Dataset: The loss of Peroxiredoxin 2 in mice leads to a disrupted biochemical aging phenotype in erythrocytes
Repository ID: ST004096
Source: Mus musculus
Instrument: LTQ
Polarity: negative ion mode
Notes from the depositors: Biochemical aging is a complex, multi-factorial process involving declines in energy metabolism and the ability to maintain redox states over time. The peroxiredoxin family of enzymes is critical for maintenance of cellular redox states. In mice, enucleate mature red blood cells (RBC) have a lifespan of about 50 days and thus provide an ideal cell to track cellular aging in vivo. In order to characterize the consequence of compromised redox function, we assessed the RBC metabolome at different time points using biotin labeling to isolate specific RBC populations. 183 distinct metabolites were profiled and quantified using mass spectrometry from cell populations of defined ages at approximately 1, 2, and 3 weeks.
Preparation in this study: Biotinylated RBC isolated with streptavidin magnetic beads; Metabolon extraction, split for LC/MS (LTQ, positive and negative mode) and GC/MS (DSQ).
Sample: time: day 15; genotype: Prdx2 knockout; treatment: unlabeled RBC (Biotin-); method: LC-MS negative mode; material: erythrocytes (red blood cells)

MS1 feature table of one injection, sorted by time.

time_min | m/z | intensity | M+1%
5.48 | 419.8 | 1.1e4 | -
5.48 | 402.4 | 1.0e4 | -
5.48 | 856.2 | 9.7e3 | -
5.48 | 155.1 | 9.1e3 | -
5.48 | 751.4 | 8.8e3 | -
5.48 | 119.1 | 8.4e3 | -
5.48 | 356.9 | 7.3e3 | -
5.48 | 424.5 | 7.0e3 | -
5.48 | 478.5 | 6.6e3 | -
5.48 | 888.2 | 6.5e3 | -
5.48 | 477.5 | 6.5e3 | -
5.48 | 430.2 | 6.2e3 | -
5.48 | 530.3 | 6.1e3 | -
5.48 | 540.4 | 5.8e3 | -
5.48 | 725.2 | 5.5e3 | -
5.48 | 682.7 | 5.1e3 | -
5.48 | 571.0 | 5.0e3 | -
5.48 | 672.6 | 4.3e3 | -
5.48 | 363.0 | 3.8e3 | -
5.48 | 679.8 | 3.3e3 | -
5.49 | 278.3 | 1.2e4 | -
5.49 | 397.4 | 1.1e4 | -
5.49 | 601.0 | 1.1e4 | -
5.49 | 840.1 | 1.0e4 | -
5.49 | 596.5 | 9.6e3 | -
5.49 | 804.4 | 9.0e3 | -
5.49 | 766.2 | 8.8e3 | -
5.49 | 541.4 | 8.7e3 | -
5.49 | 602.1 | 7.7e3 | -
5.49 | 730.1 | 6.8e3 | -
5.49 | 951.8 | 6.3e3 | -
5.49 | 435.3 | 5.9e3 | -
5.49 | 918.4 | 1.2e4 | -
5.49 | 449.4 | 9.5e3 | -
5.49 | 606.9 | 8.3e3 | -
5.49 | 805.4 | 7.5e3 | -
5.49 | 667.6 | 7.4e3 | -
5.49 | 274.4 | 7.4e3 | -
5.49 | 659.7 | 7.4e3 | -
5.49 | 556.3 | 7.3e3 | -
